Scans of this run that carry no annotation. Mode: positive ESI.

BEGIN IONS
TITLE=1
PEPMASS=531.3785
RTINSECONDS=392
85.1022 14
90.0648 13
121.1044 11
123.1179 13
125.0946 13
141.0891 12
151.0693 10
153.0412 10
185.1148 10
227.1653 12
228.1319 12
291.1486 13
427.3489 11
465.2123 11
485.3519 11
511.3662 16
529.3594 18
531.3832 100
END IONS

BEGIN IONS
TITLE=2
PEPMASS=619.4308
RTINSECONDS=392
97.1010 12
133.0993 10
133.8791 11
184.0758 10
191.2311 10
259.0914 12
292.2115 11
309.1986 14
319.2292 12
345.0788 12
346.6528 12
405.3148 11
417.3018 11
449.2906 12
463.2514 11
470.3508 12
617.3182 11
619.4397 100
END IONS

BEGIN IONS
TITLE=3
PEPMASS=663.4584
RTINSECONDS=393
110.0996 7
137.1324 11
147.1154 6
155.1051 6
163.1127 6
227.1262 8
229.1083 6
309.2160 9
351.2119 6
562.3391 7
609.4095 8
631.3802 6
649.4295 6
660.4299 8
661.3864 8
661.4404 14
661.4521 14
663.4641 100
END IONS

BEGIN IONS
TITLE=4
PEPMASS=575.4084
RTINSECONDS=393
89.0715 9
151.0986 10
186.1403 10
205.1172 9
227.1322 9
231.0809 10
309.1635 10
331.2305 10
337.0975 13
363.2236 11
381.1839 10
396.2883 9
437.7570 18
443.3036 9
484.2466 11
555.3996 10
573.3932 10
575.4136 100
END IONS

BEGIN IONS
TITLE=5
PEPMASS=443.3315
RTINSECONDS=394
81.0708 13
85.1021 13
97.1009 13
111.0772 12
113.1334 14
125.1301 11
127.0734 12
137.0637 12
175.1091 11
205.0087 12
271.1299 13
321.1191 12
385.1599 15
399.2471 15
414.9938 11
434.2595 12
441.3166 17
443.3333 100
END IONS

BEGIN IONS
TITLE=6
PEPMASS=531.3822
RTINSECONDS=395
91.0577 7
109.0947 7
148.9908 7
151.0985 6
201.1605 6
217.1495 7
276.0776 7
330.2439 6
419.3216 6
463.3837 6
479.3271 6
497.3005 6
511.3296 6
511.3901 6
525.2837 11
528.4325 6
529.3567 10
531.3879 100
END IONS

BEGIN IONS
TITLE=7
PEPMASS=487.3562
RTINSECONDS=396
81.0331 11
83.0878 8
95.0882 7
133.0851 13
159.1180 9
171.0794 7
173.1328 8
197.0493 8
228.1294 8
265.1686 7
278.2059 7
289.2144 6
302.1649 7
303.1870 7
394.8698 10
408.2623 8
444.2974 8
487.3573 100
END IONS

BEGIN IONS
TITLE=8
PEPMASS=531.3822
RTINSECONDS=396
99.0810 7
133.0865 8
181.1180 7
217.1418 7
219.1714 7
227.1272 8
246.7527 7
278.1295 8
287.1758 8
295.0724 7
323.2100 6
341.1642 7
379.2651 7
392.9292 6
418.9258 7
469.4305 8
495.3652 11
531.3850 100
END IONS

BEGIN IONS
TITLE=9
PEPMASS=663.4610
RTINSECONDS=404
113.1294 2
214.1187 2
241.0991 3
254.1660 2
292.1385 2
298.1841 2
333.2334 2
337.0944 2
395.3341 2
421.2945 2
445.2295 4
446.2390 3
545.3883 2
659.5065 2
660.5298 3
661.5123 2
661.5225 2
663.4662 100
END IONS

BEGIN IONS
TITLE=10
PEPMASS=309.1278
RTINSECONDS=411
81.0691 3
85.1004 4
107.0680 2
133.1060 3
149.0202 2
151.0962 2
166.9837 3
209.1039 2
211.0146 3
211.1767 2
217.1598 3
218.8741 4
223.0956 2
253.9753 2
276.8694 2
292.1961 2
307.2118 4
309.1302 100
END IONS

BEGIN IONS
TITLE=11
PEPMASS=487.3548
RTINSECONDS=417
125.0657 18
185.1338 19
211.0697 18
217.0748 16
217.1511 18
235.1953 18
248.1003 14
307.2758 15
315.1876 19
337.1783 15
343.1063 14
378.2235 17
387.1995 16
456.7211 16
466.8549 15
469.3377 24
469.3755 16
487.3554 100
END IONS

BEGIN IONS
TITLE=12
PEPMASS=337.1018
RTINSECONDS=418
81.9176 2
105.9130 11
140.9945 9
159.9818 5
291.1929 7
292.2029 6
294.9942 11
295.1584 11
303.1736 9
305.1742 5
319.2166 11
319.2807 11
322.2339 9
335.1845 7
337.1029 100
END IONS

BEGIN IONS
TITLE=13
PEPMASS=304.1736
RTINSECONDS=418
97.0637 19
107.0630 25
113.0595 100
116.9698 24
175.1514 16
216.8899 11
261.0891 17
261.8910 17
271.1696 10
285.0205 15
287.9598 13
288.1524 18
289.1505 17
289.2657 18
END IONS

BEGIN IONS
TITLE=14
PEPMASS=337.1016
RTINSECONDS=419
101.0575 12
135.0801 9
176.1572 8
193.0836 11
212.0895 7
218.1590 15
223.0750 11
236.8843 10
244.2074 13
289.1746 6
318.8862 5
319.2597 11
335.1447 9
335.1848 11
335.2578 8
337.1040 100
END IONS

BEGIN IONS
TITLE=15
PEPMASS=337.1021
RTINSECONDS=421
81.0670 9
85.0989 10
101.0570 12
111.0794 9
118.9809 13
119.0830 9
121.0666 10
175.1455 10
222.0757 9
237.1775 9
296.2429 8
307.2605 7
315.9964 6
326.1662 9
335.2070 11
335.2536 9
335.2853 7
337.1021 100
END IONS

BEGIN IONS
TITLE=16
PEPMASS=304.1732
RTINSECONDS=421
107.0882 19
113.0594 100
114.0632 16
147.1222 23
151.1005 19
154.0004 19
170.1504 15
173.0827 4
238.8519 17
269.2455 12
304.1720 21
END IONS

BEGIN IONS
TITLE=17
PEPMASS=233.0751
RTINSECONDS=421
109.0278 26
195.8988 15
215.0161 15
219.2034 6
227.9185 20
228.8936 21
233.0731 100
END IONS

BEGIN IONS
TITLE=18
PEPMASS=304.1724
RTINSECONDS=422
78.9827 19
89.0223 21
113.0589 100
114.0649 20
202.1554 15
215.1855 15
223.1334 17
226.0822 18
245.8802 18
258.2256 17
261.8803 18
263.1257 13
265.0967 21
269.2404 24
283.0559 18
287.1406 37
287.1920 19
294.9212 20
END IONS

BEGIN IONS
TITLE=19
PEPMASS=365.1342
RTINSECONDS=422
115.1137 23
174.9927 16
235.0324 12
251.1481 22
254.1489 23
256.1529 16
267.1597 14
274.0357 11
277.1997 18
287.0739 14
287.1178 19
331.2209 13
347.3044 21
349.2034 20
356.7086 17
363.1541 13
363.2544 11
365.1338 100
END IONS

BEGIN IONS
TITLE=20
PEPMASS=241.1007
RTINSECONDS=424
121.0627 21
196.0697 28
206.1941 16
207.1417 19
222.1597 21
223.1313 26
241.1024 100
END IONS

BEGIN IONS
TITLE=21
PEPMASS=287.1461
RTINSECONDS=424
107.0700 18
113.0592 100
113.0827 19
114.0600 22
206.8895 15
213.2161 27
252.9037 23
258.0603 16
264.8773 19
268.9312 5
279.8797 18
285.1315 67
285.2963 17
END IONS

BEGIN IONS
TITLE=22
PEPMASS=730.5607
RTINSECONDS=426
138.1333 17
159.1160 14
173.1528 26
174.1571 26
175.1359 15
180.1382 16
185.1304 13
231.1969 16
289.2919 14
307.2293 15
331.2284 14
397.3029 20
449.9057 13
493.3284 16
604.8936 13
718.8077 16
721.3889 14
730.5632 100
END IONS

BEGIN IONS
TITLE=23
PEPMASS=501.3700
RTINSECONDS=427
82.0725 18
109.1028 26
135.1120 20
141.1218 24
187.1165 18
227.1226 20
228.1382 20
231.0561 20
269.0610 22
273.0380 20
290.1461 19
325.2428 22
337.2064 22
355.2773 20
423.1178 21
469.3134 24
493.3372 23
501.3755 100
END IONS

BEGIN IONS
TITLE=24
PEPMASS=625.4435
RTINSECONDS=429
161.1024 27
179.1088 29
189.0866 27
203.1885 34
211.1509 29
268.2201 36
273.1511 34
281.2049 27
285.1453 28
303.2053 28
313.1794 32
367.2625 29
419.3295 36
437.3426 100
609.3617 27
609.4262 31
623.3759 44
625.4503 38
END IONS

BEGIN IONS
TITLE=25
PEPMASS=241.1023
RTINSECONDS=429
101.0595 21
113.0574 31
143.1000 28
241.1020 100
END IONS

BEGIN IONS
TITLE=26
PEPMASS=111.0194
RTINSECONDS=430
91.5032 20
97.6258 16
98.9585 17
99.5136 100
100.0132 45
100.5128 30
108.5009 14
108.5193 84
108.7811 17
109.5184 33
END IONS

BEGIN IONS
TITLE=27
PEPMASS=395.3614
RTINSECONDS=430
91.0561 24
100.9695 31
133.1009 37
135.0617 22
159.1142 22
161.1351 44
167.0406 22
173.1387 41
185.1259 36
200.0159 24
203.1800 28
213.1670 23
227.0307 26
241.1919 25
254.8969 28
353.2698 33
393.2938 25
395.3638 100
END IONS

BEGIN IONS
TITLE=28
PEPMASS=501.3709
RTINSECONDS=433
123.0806 18
143.1001 17
145.0578 17
145.0890 16
177.0810 14
201.1441 15
209.1244 17
243.1008 20
261.1024 20
277.0985 15
346.2604 14
355.2827 16
386.2874 14
427.3537 15
439.2968 17
468.3281 14
499.3674 28
501.3741 100
END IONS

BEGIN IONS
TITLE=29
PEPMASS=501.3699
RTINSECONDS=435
167.1049 13
181.2017 11
192.1274 10
193.0920 11
247.0727 15
256.0395 10
293.2050 10
325.1472 10
355.2150 13
374.1334 11
398.2300 11
467.7851 12
469.2939 15
473.8130 18
496.2853 10
498.4349 22
499.3816 12
501.3733 100
END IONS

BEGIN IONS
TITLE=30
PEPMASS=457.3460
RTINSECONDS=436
95.1039 15
129.1429 17
151.0694 13
163.1486 11
169.8318 12
179.1806 12
187.1485 14
227.1505 12
233.0836 12
240.1505 14
245.2322 11
251.1650 13
271.2125 12
313.2708 11
439.3673 18
441.7834 13
447.3049 15
457.3495 100
END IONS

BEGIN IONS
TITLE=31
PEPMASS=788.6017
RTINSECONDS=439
115.1089 73
131.0832 47
168.1186 53
173.1554 100
173.1941 49
228.9497 47
231.2546 51
265.0534 58
319.9406 54
366.3023 54
370.0777 56
507.2560 51
522.3564 49
527.3660 73
599.3466 54
727.3542 47
771.5779 58
786.5220 58
END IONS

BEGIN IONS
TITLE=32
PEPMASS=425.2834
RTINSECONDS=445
95.0495 20
137.0895 20
155.0854 24
157.1207 13
195.1171 22
225.1139 18
227.1263 16
233.1807 20
235.1432 19
237.2213 17
253.2046 14
265.2567 20
269.1402 15
315.1591 18
333.2622 17
347.2876 18
354.7980 20
425.2884 100
END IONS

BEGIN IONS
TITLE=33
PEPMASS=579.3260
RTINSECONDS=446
162.9781 24
170.9834 24
180.9886 66
198.9993 36
200.9857 22
216.9883 56
219.0032 46
235.0003 37
262.9945 100
319.0694 26
337.0650 20
349.1689 27
393.1354 28
449.1917 59
505.2614 29
576.3453 23
577.4097 25
579.3272 59
END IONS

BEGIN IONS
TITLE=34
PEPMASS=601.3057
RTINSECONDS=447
117.0882 14
236.0051 12
248.2099 14
302.9864 15
315.1013 33
345.2082 17
415.1199 18
426.2215 18
441.3227 13
501.2925 15
527.2394 19
537.1221 14
545.2391 21
546.1971 14
563.3834 15
581.2822 13
599.3949 18
601.3086 100
END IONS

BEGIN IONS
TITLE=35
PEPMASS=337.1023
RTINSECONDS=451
87.0479 8
139.1094 9
173.0130 9
199.1579 8
200.2019 6
203.9757 12
220.1167 15
239.1273 6
247.1010 9
292.2137 7
299.0826 7
318.0620 9
318.1259 4
319.2849 8
321.2879 7
335.1524 6
335.2034 11
337.1046 100
END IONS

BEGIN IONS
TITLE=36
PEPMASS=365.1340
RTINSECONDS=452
175.1334 19
200.0639 32
201.1272 32
218.1651 22
241.1920 20
251.0296 20
302.1038 25
347.1765 22
362.1740 18
365.1355 100
END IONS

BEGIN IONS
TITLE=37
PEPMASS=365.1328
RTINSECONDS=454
79.0538 21
93.0698 21
99.0792 20
115.1013 5
162.9221 22
184.8926 33
199.1743 22
229.0421 22
243.9986 26
246.0716 22
302.7610 5
308.0335 20
349.9009 14
363.2654 17
365.1357 100
END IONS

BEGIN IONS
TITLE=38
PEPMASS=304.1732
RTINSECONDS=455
113.0593 100
158.0126 21
174.8664 15
204.8630 21
212.2366 18
212.8550 13
215.8903 18
217.0477 19
222.8809 17
226.8886 18
233.9043 17
253.8952 15
262.8870 14
269.8914 17
281.9115 21
284.8045 14
287.1451 21
292.9106 17
END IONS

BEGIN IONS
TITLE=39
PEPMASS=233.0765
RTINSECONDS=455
98.1080 21
233.0779 100
END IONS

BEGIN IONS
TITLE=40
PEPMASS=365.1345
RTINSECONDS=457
217.0388 23
323.1563 16
349.2568 19
363.2150 18
365.1373 100
END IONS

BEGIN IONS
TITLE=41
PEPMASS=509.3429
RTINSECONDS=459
109.0658 24
113.0552 25
116.1142 22
167.0688 29
173.0940 21
177.1126 24
206.0255 24
223.1255 23
236.0237 21
253.0622 22
267.1544 22
307.3038 21
313.1650 22
445.3233 23
493.4200 22
507.3286 22
507.3633 33
509.3462 100
END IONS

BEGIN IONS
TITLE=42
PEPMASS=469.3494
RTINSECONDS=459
95.0903 100
97.1011 78
175.0989 69
187.0682 87
195.1034 100
213.1118 78
215.1806 94
225.1081 56
230.9208 72
284.8089 59
303.7775 75
342.2326 59
381.3244 72
385.1724 66
406.3542 81
407.3423 72
422.1245 69
450.8372 62
END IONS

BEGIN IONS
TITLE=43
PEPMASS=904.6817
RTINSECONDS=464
115.1126 45
153.0877 12
173.1540 34
184.0753 16
191.1473 13
233.1802 13
250.0955 11
261.1111 14
268.1212 11
277.9368 11
302.1821 11
347.2920 11
389.2545 11
417.2521 11
437.2189 16
501.3138 11
902.5429 11
904.6911 100
END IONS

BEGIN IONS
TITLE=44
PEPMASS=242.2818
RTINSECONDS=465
102.0646 25
180.8875 5
184.8868 13
206.1964 20
223.0892 18
242.2788 100
END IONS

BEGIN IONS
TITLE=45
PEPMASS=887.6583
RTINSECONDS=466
101.0950 10
115.1114 55
117.0902 24
159.1451 12
173.1514 100
174.1592 12
175.1289 20
191.1627 26
231.1967 30
232.1956 11
233.1718 12
234.1877 12
249.2016 16
289.2329 22
290.2382 15
308.2547 11
407.3002 14
685.1638 10
END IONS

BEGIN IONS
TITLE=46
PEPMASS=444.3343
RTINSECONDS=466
113.0613 20
115.1113 30
116.1075 30
117.0906 100
119.0985 28
157.1005 22
173.1500 25
175.1140 28
175.1341 23
176.1304 22
207.1013 32
233.1739 26
234.1805 28
259.1680 19
287.2974 26
291.2162 23
329.3108 22
442.2515 32
END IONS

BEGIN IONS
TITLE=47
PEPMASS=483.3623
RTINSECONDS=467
107.0904 54
109.1010 54
111.0798 41
125.0971 55
126.0989 45
155.0705 52
171.0964 41
173.1515 39
178.1158 50
189.1113 100
239.2346 52
242.2783 52
290.2556 39
356.3151 38
449.3665 54
453.6574 55
472.8115 73
474.3004 48
END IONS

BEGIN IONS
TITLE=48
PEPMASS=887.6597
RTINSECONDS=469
95.0805 20
115.0753 19
115.1109 38
159.1306 21
173.1516 100
175.1319 27
178.1315 21
191.1618 22
231.1958 68
233.1717 28
249.2084 54
307.2460 19
347.2819 21
365.3139 20
367.2691 22
799.5737 19
885.3896 19
885.5911 22
END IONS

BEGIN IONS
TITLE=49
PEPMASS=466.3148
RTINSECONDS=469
81.0314 14
109.0822 14
116.1140 11
117.0924 15
173.1531 42
174.1590 11
220.2135 11
232.1992 13
237.0616 11
243.1747 12
267.1539 12
321.2119 10
370.2099 10
371.2375 14
411.3628 10
443.3788 13
448.1806 12
466.3191 100
END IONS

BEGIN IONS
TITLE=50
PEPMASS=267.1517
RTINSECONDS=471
95.0475 16
97.0911 18
169.9510 22
198.0432 23
207.0957 22
208.1603 21
248.9037 19
249.1824 28
250.1526 18
267.1524 100
END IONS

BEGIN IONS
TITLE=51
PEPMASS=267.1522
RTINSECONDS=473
195.1003 100
235.8797 20
251.9037 70
END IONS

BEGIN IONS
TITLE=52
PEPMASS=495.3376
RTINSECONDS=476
99.0417 12
115.1113 32
117.0919 19
164.9136 13
173.1281 19
173.1516 13
174.1545 27
176.1467 13
177.0942 13
178.0947 15
191.1817 13
196.1424 12
214.1682 13
223.2060 13
327.2117 15
371.2307 24
485.3305 13
495.3381 100
END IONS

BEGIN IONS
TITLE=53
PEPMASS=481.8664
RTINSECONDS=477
75.9789 24
81.0335 26
99.0815 38
115.1124 64
117.0937 100
118.0975 24
173.1526 99
175.1310 99
224.1297 24
231.1928 23
233.1753 58
251.1880 39
289.2412 32
305.2448 24
337.1097 23
347.2752 22
407.3072 30
429.2773 24
END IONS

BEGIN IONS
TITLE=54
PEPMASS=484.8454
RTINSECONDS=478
81.0342 26
101.0987 27
115.0801 15
115.1120 68
117.0904 49
173.1539 100
174.1617 16
175.1317 32
176.1391 14
214.1448 16
231.1974 18
233.1754 35
289.2420 31
307.2566 19
371.2364 18
388.2770 13
445.3126 19
463.3729 17
END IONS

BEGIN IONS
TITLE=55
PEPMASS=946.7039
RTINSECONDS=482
101.0984 34
173.1536 100
185.1098 34
192.1084 25
215.1227 26
231.1960 47
260.9354 30
289.2394 25
348.2685 27
434.3940 28
524.7389 41
561.3637 26
564.9176 32
596.9154 27
599.4559 29
675.5102 29
700.4830 26
944.6226 40
END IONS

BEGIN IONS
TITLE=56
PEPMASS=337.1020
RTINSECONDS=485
230.8628 8
321.3118 9
322.3085 10
335.1748 10
337.1030 100
END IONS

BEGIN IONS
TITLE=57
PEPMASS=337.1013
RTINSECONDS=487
115.1099 10
126.1370 10
170.1537 9
201.1637 6
228.9941 9
231.8720 14
254.1087 6
326.8370 5
337.1059 100
END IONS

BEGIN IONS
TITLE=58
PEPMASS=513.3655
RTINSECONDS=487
101.0975 43
115.0766 30
115.1117 92
117.0911 98
173.1527 100
174.1577 24
175.1328 34
207.0959 21
214.1611 45
231.1923 49
233.1505 23
233.1768 42
233.8991 22
243.1720 31
291.2189 34
313.2003 26
371.2369 26
372.2379 28
END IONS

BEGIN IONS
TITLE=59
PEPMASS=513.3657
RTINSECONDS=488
81.0313 30
97.1033 16
115.0760 26
115.1123 86
117.0911 100
118.0928 19
173.1539 98
175.1348 54
185.1343 15
231.1960 39
233.1745 54
234.1779 15
251.1898 14
291.2054 14
292.2184 17
307.2488 17
349.2554 21
445.3160 16
END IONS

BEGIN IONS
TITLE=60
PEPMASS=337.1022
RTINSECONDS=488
319.2852 9
335.1418 9
337.1051 100
END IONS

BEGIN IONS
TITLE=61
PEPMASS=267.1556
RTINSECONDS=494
209.1182 11
251.1742 23
251.9196 20
267.1556 100
END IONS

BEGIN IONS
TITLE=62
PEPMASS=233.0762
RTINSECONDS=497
189.0916 21
190.5128 29
190.8912 28
233.0765 100
END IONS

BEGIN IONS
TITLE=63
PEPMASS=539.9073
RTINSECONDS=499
81.0322 12
101.0962 14
115.0775 8
115.1109 100
116.1147 9
117.0911 54
118.0946 13
173.1155 12
173.1525 68
174.1511 12
175.1330 48
176.1365 12
231.1973 18
233.1760 24
251.1920 9
405.3317 10
429.2790 8
485.3375 9
END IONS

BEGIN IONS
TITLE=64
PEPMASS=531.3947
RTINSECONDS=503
115.0739 27
115.1094 30
117.0925 90
118.0945 37
140.1020 20
173.1539 39
173.2116 21
174.1555 53
175.1318 100
231.1716 20
233.1733 52
234.1776 23
257.1458 22
291.2118 42
343.9067 24
349.2514 20
407.2893 38
529.4233 23
END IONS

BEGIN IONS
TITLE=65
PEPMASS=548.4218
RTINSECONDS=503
81.0322 11
101.0952 17
115.1116 100
117.0912 46
173.1535 73
214.1542 17
231.1952 17
233.1747 11
243.1707 18
249.2037 17
289.2408 12
307.2434 13
313.2018 12
371.2346 10
387.2393 10
542.3854 16
542.9023 11
546.5837 9
END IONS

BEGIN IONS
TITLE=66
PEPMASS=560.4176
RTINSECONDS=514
81.0314 32
87.0458 25
101.0813 28
115.1113 23
117.0906 84
140.0714 23
157.1306 28
173.1527 100
233.1773 77
234.1700 28
285.8615 26
304.1591 25
367.2668 26
369.7198 27
409.2774 24
479.3988 25
488.4012 26
560.4124 39
END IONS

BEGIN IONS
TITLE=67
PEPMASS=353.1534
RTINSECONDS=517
153.9817 75
161.0975 79
175.1335 93
193.1144 43
231.0302 54
263.0177 89
267.1126 82
274.1793 64
336.8026 100
351.2145 89
351.3489 43
END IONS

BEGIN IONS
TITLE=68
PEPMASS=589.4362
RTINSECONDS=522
99.0790 9
101.0985 10
115.0734 11
115.1116 63
116.1099 9
117.0909 100
117.1314 10
159.1317 9
173.1527 35
174.1588 24
175.1327 66
200.1453 9
231.1929 13
233.1761 27
291.2134 15
297.2460 10
465.3509 9
587.5401 12
END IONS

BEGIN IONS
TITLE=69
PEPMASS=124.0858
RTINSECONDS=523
122.9501 8
123.0915 19
124.0879 100
124.1299 24
END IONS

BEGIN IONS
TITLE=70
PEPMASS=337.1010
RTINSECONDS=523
196.1256 24
315.0463 24
335.1556 15
335.2103 15
335.3416 25
337.1023 100
END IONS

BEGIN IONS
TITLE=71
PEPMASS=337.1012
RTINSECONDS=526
115.0435 15
115.1119 100
135.1146 64
149.0979 92
149.1295 54
161.0641 51
211.0839 51
257.1427 79
279.2002 56
316.9078 59
319.1971 62
321.2727 59
332.3319 46
335.2170 59
END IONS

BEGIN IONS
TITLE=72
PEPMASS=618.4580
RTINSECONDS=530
87.0469 22
115.0747 31
115.1106 48
117.0214 19
117.0902 89
118.0955 18
130.1063 20
135.1123 18
136.1049 18
173.1526 65
175.1324 100
176.1373 26
231.1476 18
231.1947 44
233.1733 37
251.1805 24
291.2154 39
292.2254 18
END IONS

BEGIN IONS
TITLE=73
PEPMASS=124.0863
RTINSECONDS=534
104.9703 15
124.0856 100
END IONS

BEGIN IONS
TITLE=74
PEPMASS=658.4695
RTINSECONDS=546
81.0316 24
101.0958 36
115.1130 38
117.0919 47
173.1533 100
174.1570 32
175.1357 41
191.1671 21
214.1591 26
231.1923 46
233.1778 34
249.2081 27
291.2210 20
308.2510 21
369.2565 28
405.3197 20
427.3045 24
467.8027 20
END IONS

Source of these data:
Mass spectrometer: maXis
Run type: blank
Method: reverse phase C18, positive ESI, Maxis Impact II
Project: Lululemon clothes study
Tags: clothes, beauty
